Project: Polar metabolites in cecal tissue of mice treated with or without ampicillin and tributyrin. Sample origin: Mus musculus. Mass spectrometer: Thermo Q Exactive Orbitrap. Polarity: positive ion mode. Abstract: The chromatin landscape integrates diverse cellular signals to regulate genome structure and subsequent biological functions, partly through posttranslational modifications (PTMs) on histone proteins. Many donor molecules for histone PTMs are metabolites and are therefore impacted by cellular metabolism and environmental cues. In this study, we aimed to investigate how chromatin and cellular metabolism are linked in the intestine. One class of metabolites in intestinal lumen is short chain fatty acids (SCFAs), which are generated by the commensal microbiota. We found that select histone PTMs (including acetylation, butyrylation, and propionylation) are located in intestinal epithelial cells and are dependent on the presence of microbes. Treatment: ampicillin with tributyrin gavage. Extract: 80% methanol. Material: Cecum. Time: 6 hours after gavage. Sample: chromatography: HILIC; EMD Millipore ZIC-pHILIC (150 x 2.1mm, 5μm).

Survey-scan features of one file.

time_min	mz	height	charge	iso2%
12.16	278.613	9.4e4	-	-
12.16	228.182	9.2e4	-	-
12.16	280.090	8.8e4	-	-
12.16	193.097	8.7e4	-	-
12.16	163.060	7.5e4	-	-
12.16	246.134	6.9e4	-	-
12.17	735.249	2.7e5	1	13
12.17	556.219	1.6e5	1	-
12.17	572.177	1.3e5	1	21
12.17	757.231	1.0e5	1	20
12.17	439.183	9.8e4	1	6
12.17	483.129	8.9e4	1	9
12.17	467.155	8.1e4	1	-
12.17	627.207	7.4e4	1	12
12.19	112.087	5.0e5	-	-
12.19	213.123	4.4e5	-	-
12.19	70.065	3.8e5	-	-
12.19	138.068	2.4e5	-	-
12.19	102.102	1.3e5	-	-
12.19	319.151	9.3e4	-	-
12.19	106.065	9.1e4	-	-
12.19	266.076	8.3e4	-	-
12.19	358.171	8.0e4	-	-
12.19	188.139	7.7e4	-	-
12.20	488.178	1.4e5	1	-
12.20	611.232	8.5e4	1	-
12.23	202.228	7.9e5	1	-
12.23	132.113	2.4e5	-	-
12.23	303.166	2.2e5	-	-
12.23	197.103	1.7e5	-	-
12.23	118.069	1.4e5	-	-
12.23	266.160	9.9e4	-	-
12.23	101.617	9.3e4	-	-
12.23	76.039	9.2e4	-	-
12.23	257.124	7.8e4	-	-
12.23	105.037	7.7e4	-	-
12.26	150.058	2.4e5	-	-
12.26	122.063	2.1e5	-	-
12.26	257.153	1.2e5	-	-
12.26	140.082	8.6e4	-	-
12.27	634.308	6.9e4	1	-
12.29	258.097	8.1e5	1	-
12.29	76.076	7.7e5	-	-
12.29	168.065	6.4e5	1	-
12.29	284.197	3.2e5	-	-
12.29	261.144	2.0e5	-	-
12.29	251.061	1.2e5	-	-
12.29	147.113	7.1e4	-	-
12.29	166.046	6.9e4	-	-
12.30	544.223	8.9e4	1	-
12.32	431.202	3.8e5	1	-
12.32	176.128	2.2e5	-	-
12.32	272.113	1.4e5	-	-
12.32	144.048	1.4e5	-	-
12.36	58.065	4.2e5	-	-
12.36	301.151	1.5e5	-	-
12.36	413.239	8.6e4	-	-
12.36	125.986	7.0e4	-	-
12.39	184.072	2.8e5	-	-
12.39	246.108	2.0e5	-	-
12.39	235.092	1.4e5	-	-
12.39	158.081	1.0e5	-	-
12.39	217.082	9.6e4	-	-
12.39	148.076	8.7e4	-	-
12.42	388.190	7.2e5	1	-
12.42	136.062	6.0e5	-	-
12.42	146.081	5.1e5	-	-
12.42	130.159	3.6e5	-	-
12.42	132.065	3.3e5	-	-
12.42	289.139	3.1e5	1	-
12.42	236.149	3.1e5	-	-
12.42	157.061	2.8e5	-	-
12.42	161.092	2.3e5	-	-
12.42	102.055	1.8e5	-	-
12.42	178.099	1.7e5	-	-
12.42	362.144	1.3e5	-	-
12.42	99.055	1.2e5	-	-
12.42	150.113	1.2e5	-	-
12.42	161.073	1.1e5	-	-
12.42	239.150	1.1e5	-	-
12.42	294.145	9.5e4	-	-
12.42	106.050	7.8e4	-	-
12.42	256.129	7.8e4	-	-
12.42	295.129	7.4e4	-	-
12.42	351.069	7.4e4	-	-
12.43	838.165	2.0e5	1	11
12.43	456.208	2.0e5	1	-
12.43	455.251	8.6e4	1	-
12.45	154.050	5.9e5	-	-
12.45	260.124	4.0e5	1	-
12.45	114.091	3.5e5	-	-
12.45	208.118	2.1e5	-	-
12.45	214.082	2.0e5	-	-
12.45	204.098	1.5e5	-	-
12.45	64.016	9.5e4	-	-
12.45	288.108	9.1e4	-	-
12.45	129.102	8.0e4	-	-
12.45	215.139	7.6e4	-	-
12.45	151.061	7.0e4	-	-
12.48	213.063	4.1e5	-	-
12.48	158.045	3.4e5	-	-
12.48	112.076	2.2e5	-	-
12.48	351.202	8.2e4	-	-
12.48	155.107	8.2e4	-	-
12.48	214.099	7.1e4	-	-
12.49	560.246	1.2e5	1	-
12.52	175.071	6.6e5	1	-
12.52	172.072	4.2e5	-	-
12.52	197.089	3.8e5	-	-
12.52	228.086	1.2e5	-	-
12.52	344.182	7.2e4	-	-
12.52	656.333	1.3e5	2	-
12.52	656.082	8.3e4	2	-
12.55	189.123	3.9e5	-	-
12.55	361.208	2.8e5	1	-
12.55	194.102	2.3e5	-	-
12.55	194.048	9.2e4	-	-
12.55	281.113	9.1e4	-	-
12.55	247.129	8.2e4	-	-
12.55	290.123	7.9e4	-	-
12.55	197.053	7.4e4	-	-
12.55	115.069	6.8e4	-	-
12.58	202.107	2.4e5	-	-
12.58	174.076	1.5e5	-	-
12.58	191.164	1.2e5	-	-
12.58	242.102	8.9e4	-	-
12.58	233.063	7.8e4	-	-
12.58	202.068	7.1e4	-	-
12.58	78.956	6.8e4	-	-
12.61	252.144	2.4e5	-	-
12.61	219.097	1.6e5	-	-
12.61	224.078	1.3e5	-	-
12.61	210.076	9.6e4	-	-
12.65	233.107	4.0e5	-	-
12.65	81.045	2.1e5	-	-
12.65	218.113	1.8e5	-	-
12.65	381.079	1.8e5	-	-
12.65	155.010	1.5e5	-	-
12.65	274.092	1.4e5	-	-
12.65	406.132	1.3e5	-	-
12.65	422.106	1.2e5	-	-
12.65	315.158	9.2e4	-	-
12.65	258.118	8.6e4	-	-
12.65	264.077	7.3e4	-	-
12.65	360.150	7.0e4	-	-
12.65	576.194	7.8e4	1	-
12.65	585.144	7.7e4	-	-
12.68	365.105	2.0e5	-	-
12.68	100.039	1.2e5	-	-
12.68	238.075	8.8e4	-	-
12.69	441.156	1.2e5	1	5
12.69	569.170	1.1e5	-	-
12.71	345.188	9.6e4	-	-
12.75	263.074	7.6e5	-	-
12.75	239.139	6.1e5	1	-
12.75	305.084	5.0e5	1	-
12.75	321.058	3.6e5	1	-
12.75	279.048	3.0e5	-	-
12.75	203.139	2.6e5	-	-
12.75	300.129	1.9e5	-	-
12.75	111.055	1.8e5	-	-
12.75	203.053	1.4e5	-	-
12.75	260.160	1.1e5	-	-
12.75	337.160	1.1e5	-	-
12.75	195.077	1.0e5	-	-
12.75	223.081	1.0e5	-	-
12.75	401.214	7.7e4	-	-
12.75	342.166	7.5e4	-	-
12.75	538.175	4.6e5	1	5
12.75	554.149	2.2e5	1	8
12.75	453.235	1.8e5	1	5
12.75	570.326	1.1e5	1	6
12.75	447.093	7.0e4	1	-
12.78	180.087	3.6e5	-	-
12.78	162.076	2.8e5	-	-
12.78	114.055	2.3e5	-	-
12.78	304.139	1.9e5	-	-
12.78	298.097	1.1e5	-	-
12.78	252.087	1.1e5	-	-
12.78	225.087	9.1e4	-	-
12.78	274.187	8.0e4	-	-
12.78	275.160	6.9e4	-	-
12.78	503.164	1.2e5	1	9
12.78	487.191	1.0e5	1	-
12.78	475.193	6.9e4	1	-
12.81	244.129	5.8e5	1	-
12.81	74.071	4.2e5	-	-
12.81	138.600	1.3e5	-	-
12.81	198.076	1.2e5	-	-
12.81	241.155	1.1e5	-	-
12.81	266.123	1.0e5	-	-
12.82	465.209	2.2e5	1	5
12.82	487.280	1.1e5	1	-
12.84	147.076	4.8e5	-	-
12.84	218.102	3.2e5	-	-
12.84	203.103	2.7e5	-	-
12.84	72.978	2.7e5	-	-
12.84	124.999	2.1e5	-	-
12.84	120.065	1.9e5	-	-
12.84	159.076	1.8e5	-	-
12.84	296.134	1.8e5	-	-
12.84	150.058	1.5e5	-	-
12.84	265.139	1.3e5	-	-
12.84	222.097	9.6e4	-	-
12.84	404.148	9.1e4	-	-
12.84	315.119	7.6e4	-	-
12.85	622.209	8.7e4	1	-
12.88	102.128	4.5e5	-	-
12.88	385.129	3.6e5	-	-
12.88	202.180	1.9e5	-	-
12.88	176.092	1.3e5	-	-
12.88	113.034	1.1e5	-	-
12.88	474.164	5.1e5	1	5
12.88	491.180	2.9e5	1	-
12.88	565.156	1.9e5	1	7
12.88	507.155	1.4e5	1	-
12.91	245.113	5.8e5	-	-
12.91	361.087	3.0e5	-	-
12.91	336.087	2.3e5	-	-
12.91	232.118	2.2e5	-	-
12.91	246.108	9.9e4	-	-
12.91	71.072	9.8e4	-	-
12.91	469.198	5.7e5	1	4
12.91	446.159	5.7e5	-	-
12.91	486.221	1.9e5	1	-
12.91	445.163	1.2e5	-	-
12.91	533.295	1.0e5	-	-
12.91	456.154	9.4e4	1	-
12.94	125.000	7.4e5	-	-
12.94	261.605	7.0e5	-	-
12.94	86.096	6.7e5	-	-
12.94	283.110	6.1e5	-	-
12.94	58.064	3.0e5	-	-
12.94	98.984	2.9e5	-	-
12.94	71.073	2.2e5	-	-
12.94	60.081	1.7e5	-	-
12.94	654.749	8.5e5	2	-
12.94	748.283	1.7e5	1	-
12.94	534.186	1.3e5	2	-
12.94	537.697	1.0e5	-	-
12.94	619.187	7.7e4	-	-
12.94	451.187	6.9e4	-	-
12.97	87.079	4.0e5	-	-
12.97	810.271	4.2e5	1	14
12.97	665.745	2.2e5	2	-
12.97	783.300	1.7e5	2	-
12.97	662.737	1.4e5	-	-
12.97	673.733	1.1e5	2	-
12.97	802.284	1.0e5	1	-
12.97	593.190	9.1e4	-	-
12.97	791.288	6.9e4	-	-
13.01	522.202	2.5e5	-	-
13.01	457.112	1.1e5	-	-
13.01	580.285	9.6e4	-	-
13.01	600.268	8.3e4	1	-
13.03	57.045	6.4e5	-	-
13.04	668.264	6.4e5	1	5
13.04	487.199	4.2e5	1	4
13.04	493.153	1.7e5	1	-
13.04	463.181	1.3e5	2	-
13.04	684.237	1.1e5	1	-
13.04	744.301	6.8e4	1	-
13.06	58.065	4.5e5	-	-
13.07	777.351	5.7e5	1	8
13.07	618.268	7.0e4	1	-
13.10	786.164	5.7e5	1	8
13.10	542.233	2.5e5	1	-
13.10	673.301	1.4e5	1	-
13.13	782.387	1.9e5	1	7
13.13	804.369	7.4e4	1	-
13.15	249.156	6.5e5	-	-
13.19	132.117	4.9e5	-	-
13.19	787.424	1.7e5	1	6
13.22	57.045	8.0e5	-	-
13.22	115.050	6.0e5	-	-
13.22	656.354	2.4e5	1	5
13.22	809.406	1.2e5	1	9
13.22	754.373	9.8e4	1	9
13.22	825.380	9.7e4	1	15
13.22	442.192	8.5e4	1	-
13.25	350.102	4.9e5	-	-
13.26	588.110	2.0e5	1	5
13.26	678.337	1.2e5	1	-
13.28	264.143	7.4e5	-	-
13.28	361.165	6.2e5	-	-
13.31	170.033	6.2e5	-	-
13.38	343.165	5.9e5	-	-
13.41	365.105	5.1e5	-	-
13.41	202.082	4.7e5	-	-
13.41	241.130	2.6e5	-	-
13.41	584.303	8.6e4	1	-
13.44	94.062	7.7e5	-	-
13.44	247.129	6.2e5	-	-
13.44	198.087	6.2e5	-	-
13.44	191.103	5.4e5	-	-
13.44	328.106	3.7e5	-	-
13.44	250.051	3.2e5	-	-
13.44	381.079	2.6e5	-	-
13.44	234.077	2.3e5	-	-
13.44	276.144	1.4e5	-	-
13.45	462.182	9.7e4	1	-
13.45	538.176	9.2e4	1	7
13.45	530.305	8.9e4	1	-
13.45	448.194	8.4e4	1	-
13.47	91.052	7.3e5	-	-
13.47	121.062	3.1e5	-	-
13.48	593.267	3.3e5	1	7
13.48	565.156	1.8e5	1	9
13.48	615.249	1.8e5	1	7
13.48	631.223	1.5e5	1	9
13.50	56.050	6.4e5	-	-
13.50	84.044	3.8e5	-	-
13.50	161.092	2.9e5	-	-
13.50	169.080	2.8e5	-	-
13.50	78.067	1.9e5	-	-
13.50	286.140	1.8e5	-	-
13.50	81.044	1.3e5	-	-
13.50	114.055	9.8e4	-	-
13.51	476.198	5.2e5	1	5
13.51	590.210	7.5e4	1	9
13.53	178.059	5.5e5	-	-
13.53	395.095	3.0e5	-	-
13.53	144.982	2.5e5	-	-
13.53	188.092	2.5e5	-	-
13.53	174.087	2.2e5	-	-
13.53	146.980	1.4e5	-	-
13.53	151.096	1.2e5	-	-
13.53	121.105	1.2e5	-	-
13.53	328.187	1.1e5	-	-
13.53	196.073	1.1e5	-	-
13.53	151.597	1.1e5	-	-
13.54	446.188	4.8e5	1	-
13.54	735.254	3.1e5	1	10
13.57	194.033	2.2e5	-	-
13.57	172.116	1.6e5	-	-
13.57	125.071	1.5e5	-	-
13.57	162.112	9.0e4	-	-
13.57	278.124	7.5e4	-	-
13.60	176.092	8.5e5	-	-
13.60	140.034	6.8e5	-	-
13.60	195.086	4.6e5	-	-
13.60	160.108	4.6e5	-	-
13.60	95.060	3.1e5	-	-
13.60	82.052	2.6e5	-	-
13.60	81.033	2.4e5	-	-
13.60	106.086	2.4e5	-	-
13.60	236.113	2.3e5	-	-
13.60	232.093	2.3e5	-	-
13.60	124.087	1.8e5	-	-
13.60	147.113	1.6e5	-	-
13.60	150.112	1.4e5	-	-
13.60	164.091	1.2e5	-	-
13.60	244.191	1.1e5	-	-
13.60	275.135	8.5e4	-	-
13.60	87.055	7.3e4	-	-
13.60	256.093	7.0e4	-	-
13.60	103.086	7.0e4	-	-
13.60	301.103	6.8e4	-	-
13.63	132.102	8.2e5	1	-
13.63	112.087	5.7e5	-	-
13.63	374.166	4.8e5	-	-
13.63	357.139	2.4e5	-	-
13.63	344.091	2.3e5	-	-
13.63	361.068	2.2e5	-	-
13.63	269.040	2.2e5	-	-
13.63	218.102	1.7e5	-	-
13.63	302.087	1.7e5	-	-
13.63	279.119	1.3e5	-	-
13.63	109.028	1.3e5	-	-
13.63	147.089	1.3e5	-	-
13.63	122.081	1.1e5	-	-
13.63	285.014	9.9e4	-	-
13.63	98.984	8.7e4	-	-
13.63	135.084	8.5e4	-	-
13.63	226.082	8.2e4	-	-
13.63	275.124	7.8e4	-	-
13.63	156.013	7.7e4	-	-
13.63	100.050	7.4e4	-	-
13.63	93.045	7.1e4	-	-
13.63	292.096	7.1e4	-	-
13.66	164.085	2.4e5	-	-
13.66	146.081	2.2e5	-	-
13.66	58.065	1.3e5	-	-
13.66	343.208	1.0e5	-	-
13.66	240.142	9.4e4	-	-
13.66	126.055	9.0e4	-	-
13.66	84.056	8.6e4	-	-
13.66	173.021	8.0e4	-	-
13.66	277.199	7.5e4	-	-
13.67	572.196	1.6e5	1	8
13.69	361.172	3.4e5	1	-
13.69	111.055	3.4e5	-	-
13.69	199.083	3.2e5	-	-
13.69	61.040	2.8e5	-	-
13.69	192.087	2.7e5	-	-
13.69	200.067	2.4e5	-	-
13.69	286.151	2.0e5	-	-
13.69	267.163	1.2e5	-	-
13.69	155.107	8.3e4	-	-
13.69	111.068	7.2e4	-	-
